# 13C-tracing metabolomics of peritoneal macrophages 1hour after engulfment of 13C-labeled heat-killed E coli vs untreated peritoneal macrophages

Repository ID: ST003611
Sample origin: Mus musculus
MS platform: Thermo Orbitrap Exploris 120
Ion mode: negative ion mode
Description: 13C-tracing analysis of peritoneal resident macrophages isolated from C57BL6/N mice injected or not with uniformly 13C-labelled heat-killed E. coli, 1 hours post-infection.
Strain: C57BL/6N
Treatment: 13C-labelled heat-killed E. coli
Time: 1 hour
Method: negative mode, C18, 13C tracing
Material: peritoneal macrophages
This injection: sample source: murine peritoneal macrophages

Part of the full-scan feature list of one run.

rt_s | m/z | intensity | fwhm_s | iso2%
219 | 134.895 | 1.8e7 | 4 | -
219 | 319.241 | 2.2e6 | 2 | 31
219 | 135.895 | 2.0e6 | 4 | -
219 | 380.256 | 1.1e6 | 3 | -
219 | 283.264 | 1.4e8 | 3 | 2
219 | 613.560 | 8.9e6 | 3 | 8
219 | 567.536 | 4.7e6 | 2 | 9
219 | 757.657 | 1.2e6 | 3 | 21
220 | 118.927 | 5.7e6 | 10 | -
220 | 275.054 | 2.2e6 | 6 | 39
220 | 572.482 | 1.5e6 | 8 | 38
220 | 587.339 | 1.2e6 | 5 | -
220 | 116.928 | 1.9e8 | 2 | -
220 | 117.929 | 2.2e7 | 4 | -
220 | 136.892 | 6.2e6 | 5 | -
220 | 379.252 | 6.2e6 | 3 | -
220 | 678.553 | 1.4e6 | 29 | -
220 | 445.372 | 1.7e6 | 4 | -
221 | 134.895 | 1.5e7 | 3 | -
221 | 159.066 | 2.2e6 | 5 | -
221 | 173.046 | 1.4e6 | 5 | -
221 | 101.024 | 1.2e6 | 4 | -
222 | 88.004 | 2.4e6 | 2 | -
222 | 748.529 | 1.6e6 | 3 | -
222 | 128.035 | 1.4e6 | 2 | -
222 | 215.092 | 1.2e6 | 3 | -
222 | 131.035 | 1.1e6 | 4 | -
222 | 716.524 | 2.7e6 | 3 | 16
222 | 103.040 | 1.3e6 | 2 | -
222 | 750.545 | 1.3e6 | 4 | -
222 | 155.002 | 1.3e6 | 3 | -
222 | 87.009 | 1.2e6 | 4 | -
222 | 129.056 | 1.0e6 | 5 | -
222 | 788.545 | 5.6e6 | 2 | 11
222 | 742.539 | 4.3e6 | 4 | 13
222 | 786.529 | 2.1e6 | 2 | -
222 | 760.513 | 1.9e6 | 2 | -
222 | 239.078 | 1.7e6 | 5 | -
222 | 722.513 | 1.4e6 | 4 | -
223 | 305.197 | 2.8e6 | 3 | 6
223 | 761.581 | 2.1e6 | 2 | 13
223 | 846.623 | 1.8e6 | 2 | 13
223 | 221.121 | 1.3e6 | 34 | -
223 | 80.917 | 1.3e6 | 14 | -
223 | 375.294 | 1.3e7 | 2 | 3
223 | 533.406 | 1.0e7 | 2 | 5
223 | 519.391 | 4.9e6 | 2 | 4
223 | 365.219 | 3.3e6 | 3 | 7
223 | 701.594 | 1.7e6 | 2 | 10
223 | 351.203 | 1.6e6 | 2 | -
223 | 473.385 | 1.4e6 | 3 | -
224 | 141.017 | 9.0e6 | 1 | 1
225 | 127.001 | 2.4e6 | 2 | -
225 | 89.024 | 1.5e6 | 5 | -
225 | 145.051 | 1.5e6 | 5 | -
225 | 194.906 | 3.5e6 | 1 | -
225 | 141.017 | 8.5e6 | 2 | 1
225 | 171.103 | 1.1e6 | 2 | -
225 | 196.902 | 1.1e6 | 2 | -
225 | 276.875 | 2.9e6 | 2 | -
225 | 200.893 | 1.7e6 | 2 | -
226 | 96.960 | 1.4e6 | 2 | -
227 | 134.895 | 6.9e6 | 2 | -
227 | 145.963 | 2.9e6 | 4 | -
227 | 116.929 | 8.4e6 | 3 | -
228 | 134.895 | 7.5e6 | 2 | -
228 | 136.892 | 2.3e6 | 4 | -
228 | 134.895 | 6.7e6 | 2 | -
229 | 116.929 | 9.8e6 | 3 | -
229 | 195.906 | 1.2e6 | 4 | -
230 | 194.906 | 7.1e6 | 6 | -
230 | 136.892 | 1.7e6 | 4 | -
232 | 134.895 | 4.6e6 | 1 | -
232 | 116.929 | 1.0e7 | 5 | -
234 | 194.906 | 5.5e6 | 4 | -
234 | 145.963 | 2.8e6 | 3 | -
234 | 134.895 | 4.0e6 | 2 | -
235 | 134.895 | 3.4e6 | 1 | -
235 | 80.917 | 1.1e6 | 3 | -
235 | 294.831 | 2.9e6 | 7 | 2
236 | 216.854 | 3.4e6 | 9 | -
236 | 116.929 | 9.7e6 | 3 | -
237 | 134.895 | 2.7e6 | 2 | -
237 | 80.917 | 1.1e6 | 3 | -
240 | 134.895 | 2.2e6 | 3 | -
241 | 145.963 | 2.7e6 | 4 | -
241 | 78.919 | 1.1e6 | 2 | -
241 | 141.017 | 1.1e6 | 2 | -
242 | 80.917 | 1.1e6 | 4 | -
243 | 141.017 | 1.8e6 | 1 | -
243 | 194.906 | 5.5e6 | 4 | -
245 | 145.963 | 2.5e6 | 2 | -
245 | 141.017 | 2.4e6 | 4 | 1
245 | 194.906 | 5.2e6 | 2 | -
245 | 80.917 | 1.1e6 | 3 | -
247 | 116.929 | 6.3e6 | 7 | -
247 | 141.017 | 2.1e6 | 5 | -
251 | 80.917 | 1.1e6 | 4 | -
252 | 145.963 | 2.5e6 | 2 | -
252 | 80.917 | 1.1e6 | 2 | -
